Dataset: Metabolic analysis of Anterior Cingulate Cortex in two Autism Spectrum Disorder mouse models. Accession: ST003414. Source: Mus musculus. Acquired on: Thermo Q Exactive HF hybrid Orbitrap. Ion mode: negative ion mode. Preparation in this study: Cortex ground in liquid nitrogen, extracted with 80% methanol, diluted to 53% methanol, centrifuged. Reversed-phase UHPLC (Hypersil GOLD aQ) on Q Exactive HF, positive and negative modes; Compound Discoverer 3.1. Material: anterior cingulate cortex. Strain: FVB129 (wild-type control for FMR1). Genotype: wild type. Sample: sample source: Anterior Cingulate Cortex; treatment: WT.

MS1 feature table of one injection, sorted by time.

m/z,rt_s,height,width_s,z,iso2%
435.134,868,5.8e5,22,1,-
1025.566,868,4.2e5,4,-,-
491.122,868,3.6e5,25,-,-
695.314,868,3.4e5,4,-,-
600.205,868,3.3e5,5,-,-
125.070,868,3.1e5,5,-,-
319.228,868,3.0e5,12,-,-
430.158,868,2.4e5,29,-,-
445.174,868,2.0e5,12,-,-
186.974,868,1.9e5,22,-,-
1091.986,868,1.7e5,5,-,-
356.281,868,1.6e5,4,-,-
260.957,868,1.6e5,27,-,-
508.136,868,1.4e5,14,-,-
874.472,868,1.4e5,4,-,-
381.349,869,6.2e5,27,-,-
552.310,869,4.3e5,6,-,-
582.282,869,3.0e5,5,-,-
473.153,869,2.9e5,27,-,-
612.332,869,2.9e5,5,-,-
182.979,869,2.6e5,27,-,-
361.260,869,2.4e5,5,-,-
642.343,869,2.4e5,6,-,-
708.350,869,1.4e5,4,-,-
429.198,869,1.4e5,11,-,-
412.344,870,5.5e5,7,1,-
383.292,870,4.0e5,5,-,-
324.192,870,2.8e5,19,-,-
167.019,870,2.6e5,32,-,-
431.317,870,2.1e5,5,-,-
352.323,870,2.0e5,6,-,-
578.328,871,4.1e5,5,-,-
115.899,871,3.5e5,19,-,-
325.275,871,3.0e5,7,-,-
200.990,871,2.8e5,18,-,-
457.237,871,2.6e5,4,-,-
374.240,871,2.2e5,19,-,-
375.201,871,1.8e5,9,-,-
485.225,871,1.6e5,11,-,-
796.551,872,6.2e5,5,-,-
528.310,872,6.0e5,6,1,-
388.286,872,4.8e5,4,-,-
409.246,872,4.6e5,34,-,-
358.246,872,4.5e5,5,-,-
430.178,872,4.3e5,5,-,-
588.332,872,3.7e5,5,-,-
429.180,872,3.6e5,5,-,-
311.205,872,3.4e5,4,-,-
618.343,872,3.4e5,4,-,-
418.248,872,2.1e5,29,-,-
712.406,872,2.0e5,6,-,-
540.332,872,2.0e5,5,-,-
382.084,872,1.7e5,11,-,-
424.223,872,1.4e5,8,-,-
223.007,872,1.2e5,7,-,-
589.434,873,9.1e5,5,1,-
359.242,873,8.5e5,6,-,-
748.530,873,5.4e5,14,1,-
619.447,873,5.1e5,5,-,-
353.143,873,4.8e5,4,-,-
397.236,873,2.4e5,9,-,-
397.170,873,2.4e5,5,-,-
351.291,873,2.0e5,5,-,-
439.237,873,2.0e5,19,-,-
473.207,874,1.0e6,19,1,-
380.217,874,6.3e5,25,-,-
608.322,874,4.5e5,4,-,-
916.473,874,4.4e5,8,1,-
1090.984,874,3.5e5,6,-,-
101.934,874,3.5e5,44,-,-
450.261,874,3.4e5,6,-,-
115.943,874,3.4e5,6,-,-
403.196,874,3.1e5,42,-,-
680.342,874,2.5e5,6,-,-
480.142,874,2.1e5,20,-,-
406.214,874,1.9e5,10,-,-
454.214,874,1.8e5,17,-,-
287.223,874,1.5e5,10,-,-
818.593,875,8.1e5,38,1,-
347.243,875,7.9e5,25,-,-
108.997,875,7.5e5,22,-,-
381.191,875,7.4e5,20,-,-
378.219,875,6.4e5,29,-,-
381.341,875,6.1e5,9,-,-
291.234,875,4.9e5,4,-,-
661.400,875,4.6e5,4,-,-
708.410,875,3.3e5,4,-,-
846.623,875,2.4e5,31,-,-
699.420,875,2.2e5,16,-,-
309.244,875,2.1e5,7,-,-
537.235,875,2.0e5,29,-,-
806.548,875,1.6e5,5,-,-
163.841,875,1.3e5,6,-,-
701.353,876,1.1e6,5,1,-
421.204,876,6.8e5,4,-,-
526.294,876,6.3e5,5,-,-
349.224,876,5.6e5,13,-,-
594.342,876,5.0e5,6,-,-
701.389,876,4.7e5,4,-,-
392.235,876,3.6e5,10,-,-
437.238,876,3.6e5,13,-,-
381.260,876,3.0e5,6,-,-
605.428,876,2.2e5,6,-,-
239.060,877,7.3e5,5,-,-
315.235,877,6.9e5,8,-,-
626.384,877,6.7e5,9,-,-
380.260,877,6.3e5,4,-,-
295.228,877,5.1e5,5,-,-
323.198,877,4.7e5,18,-,-
420.230,877,3.9e5,6,-,-
503.196,878,1.2e6,5,-,-
747.471,878,9.5e5,4,-,-
249.186,878,7.7e5,4,-,-
615.464,878,7.2e5,4,-,-
297.223,878,6.8e5,4,-,-
953.625,878,6.3e5,5,-,-
836.537,878,4.3e5,7,-,-
229.197,878,1.1e6,5,-,-
281.228,878,1.0e6,3,-,-
381.079,878,9.6e5,23,-,-
461.251,878,8.7e5,4,-,-
418.232,878,7.9e5,14,-,-
162.359,878,6.1e5,4,-,-
451.254,878,6.0e5,6,-,-
665.394,878,4.1e5,5,-,-
687.404,878,3.8e5,20,-,-
347.260,879,1.1e6,4,-,-
552.295,879,9.6e5,5,-,-
496.269,879,8.5e5,4,-,-
405.212,879,7.6e5,20,-,-
722.478,879,4.4e5,5,-,-
570.284,880,1.1e6,5,-,-
717.426,880,1.0e6,3,-,-
723.470,880,8.4e5,6,-,-
449.219,880,8.0e5,9,-,-
285.244,880,6.3e5,8,-,-
481.334,880,5.9e5,5,-,-
454.256,880,5.5e5,8,-,-
522.221,881,1.2e6,6,-,-
697.473,881,1.0e6,4,-,-
478.214,881,9.6e5,6,-,-
724.415,881,1.1e6,5,-,-
357.170,881,1.1e6,6,-,-
502.295,881,1.1e6,5,-,-
302.289,881,1.1e6,5,-,-
568.327,881,1.0e6,7,-,-
1060.796,881,9.6e5,7,-,-
455.211,881,9.5e5,8,-,-
725.415,881,9.2e5,4,-,-
156.363,881,8.0e5,4,-,-
407.266,881,7.9e5,5,-,-
481.191,881,6.6e5,4,-,-
566.229,881,6.6e5,4,-,-
156.610,881,5.9e5,4,-,-
650.370,881,5.0e5,10,-,-
914.615,882,1.1e6,4,-,-
1110.811,882,1.1e6,4,1,-
591.464,882,7.8e5,7,-,-
499.219,882,7.4e5,4,-,-
435.204,882,6.3e5,13,-,-
321.182,882,6.3e5,5,-,-
425.219,882,5.9e5,11,-,-
521.224,882,5.9e5,9,-,-
423.275,882,5.7e5,5,-,-
231.212,882,4.9e5,4,-,-
928.630,883,9.7e5,3,-,-
583.474,883,9.5e5,3,-,-
726.421,883,7.3e5,7,-,-
101.934,883,5.8e5,5,-,-
727.368,884,8.7e5,4,-,-
638.368,884,8.1e5,4,-,-
713.353,884,5.7e5,4,-,-
699.420,884,4.7e5,5,-,-
652.385,885,1.0e6,4,1,-
368.281,885,8.9e5,3,-,-
341.250,885,7.0e5,4,-,-
384.261,885,6.9e5,4,-,-
455.195,885,4.9e5,3,-,-
592.363,885,4.1e5,5,-,-
666.399,885,3.4e5,9,-,-
115.944,885,3.0e5,11,-,-
414.188,885,2.9e5,4,-,-
437.292,885,5.4e5,4,-,-
740.437,885,4.5e5,4,-,-
315.254,885,3.2e5,4,-,-
347.244,886,1.1e6,15,-,-
604.364,886,9.5e5,5,1,-
592.327,886,5.0e5,6,-,-
680.237,886,4.7e5,6,1,-
638.333,886,3.6e5,5,-,-
428.202,886,3.1e5,4,-,-
518.289,886,2.6e5,8,-,-
624.316,886,2.2e5,5,-,-
605.428,886,2.2e5,9,-,-
720.411,886,2.1e5,9,-,-
204.030,886,2.0e5,9,-,-
791.565,886,1.9e5,7,-,-
138.587,887,9.2e5,6,-,-
636.351,887,8.8e5,6,-,-
626.279,887,8.2e5,7,1,-
530.303,887,6.8e5,6,1,38
138.591,887,4.0e5,6,-,-
904.570,887,3.8e5,4,-,-
620.358,887,3.2e5,6,-,-
138.838,887,2.8e5,6,-,-
234.043,887,2.7e5,9,-,-
652.348,887,2.3e5,5,-,-
287.222,887,2.2e5,8,-,-
792.578,887,2.2e5,9,-,-
882.587,887,2.1e5,8,-,-
464.279,887,2.0e5,5,-,-
181.035,887,1.8e5,8,-,-
235.039,887,1.8e5,8,-,-
564.331,887,1.7e5,4,-,-
463.252,887,1.3e5,5,-,-
762.567,888,6.4e5,5,-,-
494.326,888,5.5e5,6,-,-
491.240,888,3.8e5,6,-,-
578.311,888,3.2e5,5,-,-
114.934,888,3.1e5,11,-,-
203.946,888,3.1e5,9,-,-
556.328,888,3.0e5,6,-,-
152.996,888,2.6e5,5,-,-
639.224,888,2.6e5,5,-,-
197.023,888,2.2e5,9,-,-
730.311,888,2.0e5,5,-,-
431.219,888,2.0e5,5,-,-
576.331,888,1.7e5,8,-,-
465.308,888,1.7e5,8,-,-
550.316,888,1.5e5,7,-,-
148.028,888,1.5e5,7,-,-
680.379,888,1.5e5,5,-,-
594.343,889,1.2e6,9,1,-
355.322,889,9.4e5,6,1,-
435.134,889,8.1e5,7,1,-
444.244,889,6.2e5,7,-,-
431.155,889,5.8e5,7,1,-
298.276,889,5.6e5,5,-,-
973.629,889,5.3e5,4,1,-
445.240,889,5.1e5,8,1,-
387.148,889,4.9e5,5,-,-
824.583,889,4.8e5,4,-,-
161.936,889,4.5e5,10,-,-
305.049,889,4.3e5,11,-,-
313.221,889,4.2e5,4,-,-
488.251,889,3.9e5,7,-,-
712.442,889,3.5e5,5,-,-
282.253,889,3.2e5,8,-,-
141.929,889,3.2e5,10,-,-
443.247,889,3.2e5,5,-,-
177.056,889,2.8e5,10,-,-
419.245,889,2.7e5,9,-,-
487.254,889,2.7e5,6,-,-
149.025,889,2.6e5,6,-,-
489.246,889,2.6e5,6,-,-
420.244,889,2.4e5,7,-,-
603.450,889,2.3e5,7,-,-
484.366,889,2.3e5,4,-,-
377.232,889,2.2e5,8,-,-
418.248,889,2.1e5,6,-,-
150.024,889,2.0e5,8,-,-
688.349,889,2.0e5,6,-,-
421.239,889,1.9e5,4,-,-
177.017,889,1.9e5,9,-,-
304.053,889,1.9e5,7,-,-
438.269,889,1.7e5,4,-,-
462.255,889,1.7e5,4,-,-
143.925,889,1.5e5,5,-,-
691.404,889,1.3e5,7,-,-
638.226,889,1.1e5,4,-,-
557.337,890,1.0e6,5,1,-
696.411,890,9.1e5,6,1,-
358.297,890,7.2e5,5,-,-
601.364,890,5.4e5,6,-,-
766.454,890,3.9e5,6,-,-
841.581,890,3.7e5,12,-,-
307.043,890,3.4e5,9,-,-
130.018,890,3.2e5,11,-,-
163.040,890,2.9e5,8,-,-
250.145,890,2.9e5,7,-,-
323.260,890,2.6e5,5,-,-
375.236,890,2.5e5,8,-,-
338.271,890,2.2e5,7,-,-
265.030,890,2.1e5,9,-,-
832.572,890,2.0e5,8,-,-
864.577,890,1.6e5,6,-,-
229.943,890,1.5e5,7,-,-
194.031,890,1.5e5,8,-,-
951.472,890,1.5e5,6,-,-
115.926,890,1.3e5,4,-,-
1063.028,890,1.3e5,6,-,-
201.860,890,1.2e5,5,-,-
710.427,891,9.8e5,6,1,-
678.400,891,6.2e5,6,1,-
868.601,891,4.8e5,10,-,-
353.216,891,4.7e5,8,-,-
645.390,891,4.5e5,4,-,-
634.374,891,4.3e5,10,1,-
552.332,891,4.1e5,9,-,-
680.415,891,3.8e5,7,-,-
664.420,891,3.3e5,8,-,-
115.923,891,3.1e5,7,-,-
115.899,891,2.5e5,8,-,-
244.219,891,2.1e5,8,-,-
230.939,891,1.9e5,8,-,-
223.019,891,1.6e5,8,-,-
536.301,892,5.5e5,4,-,-
146.025,892,3.1e5,9,-,-
917.477,892,3.0e5,10,-,-
618.379,892,2.6e5,5,-,-
602.347,892,2.3e5,10,-,-
686.351,892,1.7e5,5,-,-
376.237,892,1.7e5,7,-,-
820.602,892,1.4e5,6,-,-
269.249,893,4.9e5,5,-,-
171.140,893,2.5e5,9,-,-
699.365,893,2.5e5,9,-,-
944.480,893,2.2e5,5,-,-
660.390,893,1.6e5,5,-,-
349.224,894,6.8e5,18,-,-
352.287,894,5.5e5,4,-,-
431.318,894,2.8e5,4,-,-
143.108,894,2.1e5,10,-,-
596.358,895,9.3e5,6,-,-
566.347,895,8.9e5,7,1,-
652.293,895,6.1e5,5,-,-
542.466,895,6.0e5,6,-,-
397.236,895,5.5e5,11,-,-
392.235,895,4.5e5,11,-,-
145.092,895,3.1e5,3,-,-
215.011,895,3.0e5,11,-,-
394.234,895,6.1e5,8,-,-
411.274,895,5.6e5,3,-,-
432.263,895,3.3e5,13,-,-
179.108,895,3.2e5,18,-,-
641.465,896,1.1e6,6,1,-
254.008,896,1.1e6,3,-,-
331.256,896,9.3e5,4,-,-
826.598,896,8.1e5,4,1,-
433.333,896,6.1e5,5,-,-
583.472,896,6.0e5,4,-,-
629.414,896,5.9e5,5,-,-
640.400,896,4.5e5,13,-,-
635.457,896,3.9e5,6,-,-
824.634,896,9.8e5,5,1,-
628.415,896,8.3e5,5,-,-
252.406,896,6.1e5,5,-,-
1012.796,896,5.9e5,6,1,-
930.501,896,5.2e5,7,-,-
190.075,896,4.5e5,13,-,-
433.259,896,3.2e5,15,-,-
561.490,896,3.1e5,3,-,-
384.313,897,1.1e6,4,-,-
375.273,897,1.0e6,7,-,-
627.415,897,9.2e5,4,-,-
823.634,897,7.0e5,4,-,-
324.292,897,6.6e5,3,-,-
223.029,897,6.6e5,6,-,-
258.107,897,5.7e5,6,-,-
634.373,897,5.4e5,3,-,-
351.221,897,5.1e5,5,-,-
254.808,897,5.0e5,5,-,-
605.465,897,3.4e5,6,-,-
147.863,897,3.0e5,5,-,-
115.040,897,2.8e5,18,-,-
389.251,898,8.0e5,6,-,-
682.358,898,6.8e5,4,-,-
388.255,898,6.1e5,6,-,-
727.452,898,5.8e5,5,-,-
1062.810,898,5.7e5,7,1,-
757.334,898,4.1e5,3,-,-
105.018,898,3.9e5,6,-,-
293.249,899,7.4e5,4,-,-
401.309,899,6.5e5,4,-,-
115.943,899,3.7e5,17,-,-
117.925,899,2.2e5,4,-,-
305.049,900,1.2e6,7,-,-
454.196,900,1.0e6,4,-,-
194.031,900,8.8e5,6,-,-
340.287,900,8.2e5,5,-,-
100.926,900,6.1e5,30,-,-
530.299,900,4.3e5,4,-,-
469.226,900,3.9e5,4,-,-
175.021,900,3.3e5,5,-,-
419.280,900,2.8e5,4,-,-
162.935,900,1.4e5,4,-,-
260.046,901,9.8e5,6,-,-
133.010,901,9.0e5,6,-,-
243.958,901,8.6e5,5,-,-
230.939,901,7.9e5,7,-,-
307.043,901,7.5e5,10,-,-
176.020,901,7.4e5,7,-,-
177.017,901,7.1e5,7,-,-
195.027,901,6.8e5,5,-,-
132.013,901,6.7e5,6,-,-
264.035,901,6.4e5,12,-,-
229.943,901,6.3e5,5,-,-
380.191,901,5.8e5,4,-,-
130.018,901,5.3e5,7,-,-
265.030,901,5.1e5,9,-,-
